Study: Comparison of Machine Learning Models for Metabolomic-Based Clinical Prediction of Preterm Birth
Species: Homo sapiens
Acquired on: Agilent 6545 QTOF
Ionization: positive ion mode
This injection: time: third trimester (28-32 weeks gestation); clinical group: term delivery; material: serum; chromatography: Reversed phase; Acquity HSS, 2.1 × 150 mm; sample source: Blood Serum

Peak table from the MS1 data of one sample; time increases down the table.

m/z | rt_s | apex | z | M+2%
157.083 | 42 | 7.1e2 | - | -
168.025 | 44 | 6.2e2 | - | -
73.532 | 45 | 2.2e3 | - | -
91.014 | 45 | 1.4e3 | - | -
126.999 | 45 | 7.3e2 | - | -
66.018 | 45 | 6.1e2 | - | -
74.032 | 45 | 6.0e2 | - | -
82.014 | 45 | 5.1e2 | - | -
68.982 | 45 | 6.1e2 | - | -
309.165 | 46 | 2.2e3 | - | -
130.086 | 46 | 1.8e3 | - | -
156.077 | 46 | 1.0e3 | - | -
310.187 | 46 | 8.5e2 | - | -
331.146 | 46 | 7.0e2 | - | -
272.944 | 47 | 8.9e2 | - | -
204.956 | 47 | 6.3e2 | - | -
220.934 | 47 | 5.6e2 | - | -
288.921 | 47 | 5.5e2 | - | -
212.040 | 47 | 5.2e2 | - | -
189.160 | 48 | 1.7e3 | - | -
327.051 | 48 | 1.3e3 | - | -
608.873 | 48 | 5.1e2 | - | -
355.056 | 48 | 5.6e2 | - | -
169.094 | 48 | 9.2e2 | - | -
287.070 | 48 | 7.0e2 | - | -
676.858 | 48 | 6.1e2 | - | -
744.846 | 49 | 5.9e2 | - | -
353.128 | 49 | 5.5e2 | - | -
106.951 | 49 | 5.3e2 | - | -
200.040 | 49 | 5.3e2 | - | -
259.064 | 49 | 5.2e2 | - | -
906.823 | 49 | 3.4e3 | - | -
600.880 | 49 | 7.2e2 | - | -
718.835 | 49 | 6.4e2 | - | -
974.810 | 49 | 2.3e3 | - | -
378.899 | 49 | 1.3e3 | - | -
446.886 | 49 | 1.3e3 | - | -
668.867 | 49 | 1.2e3 | - | -
736.854 | 49 | 9.5e2 | - | -
310.912 | 49 | 8.9e2 | - | -
804.842 | 49 | 8.9e2 | - | -
582.861 | 49 | 6.5e2 | - | -
872.828 | 49 | 6.4e2 | - | -
514.873 | 49 | 5.5e2 | - | -
650.847 | 49 | 5.3e2 | - | -
940.817 | 49 | 5.3e2 | - | -
448.178 | 50 | 1.4e3 | - | -
221.018 | 50 | 2.8e3 | - | -
484.053 | 50 | 2.2e3 | - | -
352.896 | 50 | 3.1e3 | - | -
488.871 | 50 | 2.4e3 | - | -
556.858 | 50 | 2.0e3 | - | -
422.880 | 50 | 1.1e3 | - | -
354.893 | 50 | 8.4e2 | - | -
553.167 | 51 | 1.3e3 | - | -
410.855 | 51 | 1.3e3 | - | -
232.896 | 51 | 1.2e3 | - | -
284.909 | 51 | 1.1e3 | - | -
552.040 | 51 | 1.0e3 | - | -
478.842 | 51 | 9.6e2 | - | -
546.829 | 51 | 8.6e2 | - | -
412.852 | 51 | 8.0e2 | - | -
548.826 | 51 | 5.1e2 | - | -
342.868 | 51 | 7.6e2 | - | -
364.053 | 51 | 7.4e2 | - | -
274.880 | 51 | 6.8e2 | - | -
344.864 | 51 | 5.1e2 | - | -
402.823 | 52 | 6.8e2 | - | -
400.826 | 52 | 5.8e2 | - | -
317.158 | 52 | 2.8e3 | - | -
334.836 | 52 | 5.4e2 | - | -
206.894 | 53 | 1.9e3 | - | -
208.890 | 53 | 1.1e3 | - | -
392.794 | 53 | 7.0e2 | - | -
264.852 | 53 | 8.5e2 | - | -
266.849 | 53 | 5.9e2 | - | -
98.058 | 53 | 7.5e2 | - | -
383.115 | 54 | 1.4e3 | - | -
193.155 | 54 | 2.2e3 | - | -
129.102 | 54 | 1.6e3 | - | -
219.027 | 54 | 1.2e3 | - | -
189.134 | 54 | 9.4e2 | - | -
432.692 | 54 | 9.3e2 | - | -
490.650 | 54 | 7.3e2 | - | -
138.906 | 54 | 5.9e2 | - | -
200.859 | 54 | 5.7e2 | - | -
254.823 | 54 | 2.0e3 | - | -
258.817 | 54 | 1.3e3 | - | -
374.734 | 54 | 1.1e3 | - | -
151.144 | 54 | 1.1e3 | - | -
430.695 | 54 | 9.8e2 | - | -
488.654 | 54 | 6.1e2 | - | -
494.841 | 54 | 6.0e2 | - | -
60.055 | 55 | 2.7e3 | - | -
314.778 | 55 | 1.4e3 | - | -
152.023 | 55 | 8.0e2 | - | -
80.947 | 55 | 3.6e3 | - | -
256.821 | 55 | 3.2e3 | - | -
177.134 | 55 | 2.6e3 | - | -
198.862 | 55 | 2.1e3 | - | -
173.114 | 55 | 1.7e3 | - | -
372.737 | 55 | 1.4e3 | - | -
156.042 | 55 | 8.9e2 | - | -
316.775 | 55 | 8.5e2 | - | -
312.781 | 55 | 8.3e2 | - | -
370.740 | 55 | 7.7e2 | - | -
106.086 | 55 | 6.9e2 | - | -
196.865 | 55 | 2.0e3 | - | -
82.945 | 55 | 1.1e3 | - | -
96.922 | 55 | 1.0e3 | - | -
154.059 | 55 | 8.9e2 | - | -
98.919 | 55 | 5.0e2 | - | -
182.058 | 56 | 1.4e3 | - | -
230.953 | 56 | 7.1e2 | - | -
247.201 | 56 | 6.7e2 | - | -
378.924 | 56 | 6.2e2 | - | -
134.118 | 56 | 1.6e3 | - | -
340.047 | 56 | 8.9e2 | - | -
320.966 | 56 | 5.9e2 | - | -
110.060 | 57 | 1.7e3 | - | -
332.167 | 57 | 1.0e3 | - | -
191.040 | 57 | 1.0e3 | - | -
100.112 | 57 | 9.9e2 | - | -
261.011 | 57 | 9.0e2 | - | -
172.995 | 57 | 6.8e2 | - | -
204.158 | 57 | 1.3e3 | - | -
257.160 | 57 | 9.1e2 | - | -
376.927 | 57 | 6.3e2 | - | -
98.097 | 57 | 5.3e2 | - | -
154.085 | 57 | 5.2e2 | - | -
273.191 | 57 | 5.2e2 | - | -
156.138 | 57 | 1.7e3 | - | -
123.092 | 57 | 1.3e3 | - | -
208.154 | 57 | 1.1e3 | - | -
365.300 | 57 | 1.0e3 | - | -
162.050 | 57 | 9.0e2 | - | -
318.969 | 57 | 8.9e2 | - | -
271.212 | 57 | 5.4e2 | - | -
138.091 | 57 | 5.3e2 | - | -
345.273 | 57 | 5.3e2 | - | -
215.175 | 58 | 1.1e3 | - | -
176.128 | 58 | 9.3e2 | - | -
395.302 | 58 | 8.6e2 | - | -
116.106 | 58 | 7.9e2 | - | -
328.222 | 58 | 7.1e2 | - | -
172.170 | 58 | 6.3e2 | - | -
123.116 | 58 | 6.2e2 | - | -
237.051 | 58 | 6.0e2 | - | -
234.169 | 58 | 5.8e2 | - | -
338.050 | 58 | 3.1e3 | 1 | -
102.091 | 58 | 2.1e3 | - | -
218.175 | 58 | 1.9e3 | - | -
302.128 | 58 | 1.8e3 | - | -
169.058 | 58 | 1.3e3 | - | -
136.112 | 58 | 8.5e2 | - | -
270.957 | 58 | 7.6e2 | - | -
301.248 | 58 | 7.2e2 | - | -
306.151 | 58 | 5.9e2 | - | -
130.097 | 58 | 2.5e3 | - | -
180.101 | 58 | 2.2e3 | - | -
172.133 | 58 | 1.4e3 | - | -
263.109 | 58 | 1.4e3 | - | -
396.008 | 58 | 6.8e2 | - | -
178.086 | 58 | 6.7e2 | - | -
124.076 | 58 | 6.1e2 | - | -
198.113 | 58 | 6.0e2 | - | -
320.157 | 58 | 5.5e2 | - | -
102.127 | 59 | 2.1e3 | - | -
147.076 | 59 | 2.0e3 | - | -
241.155 | 59 | 1.8e3 | - | -
190.143 | 59 | 9.9e2 | - | -
216.159 | 59 | 8.6e2 | - | -
143.117 | 59 | 8.0e2 | - | -
217.155 | 59 | 7.3e2 | - | -
269.185 | 59 | 7.0e2 | - | -
184.096 | 59 | 3.2e3 | - | -
173.092 | 59 | 2.6e3 | - | -
186.149 | 59 | 1.2e3 | - | -
291.105 | 59 | 9.2e2 | - | -
224.128 | 59 | 5.0e2 | - | -
160.037 | 59 | 1.8e3 | - | -
208.094 | 59 | 1.3e3 | - | -
170.092 | 59 | 7.6e2 | - | -
231.144 | 59 | 7.4e2 | - | -
150.112 | 59 | 6.5e2 | - | -
174.014 | 59 | 5.9e2 | - | -
146.081 | 60 | 1.4e3 | - | -
204.056 | 60 | 1.3e3 | - | -
210.111 | 60 | 1.2e3 | - | -
172.040 | 60 | 9.2e2 | - | -
226.116 | 60 | 6.2e2 | - | -
146.091 | 60 | 1.3e3 | - | -
129.066 | 60 | 7.2e2 | - | -
196.096 | 60 | 6.9e2 | - | -
137.047 | 60 | 5.9e2 | - | -
280.138 | 60 | 2.5e3 | 1 | -
214.072 | 61 | 2.8e3 | - | -
120.065 | 61 | 1.1e3 | - | -
142.047 | 61 | 9.9e2 | - | -
128.070 | 61 | 8.3e2 | - | -
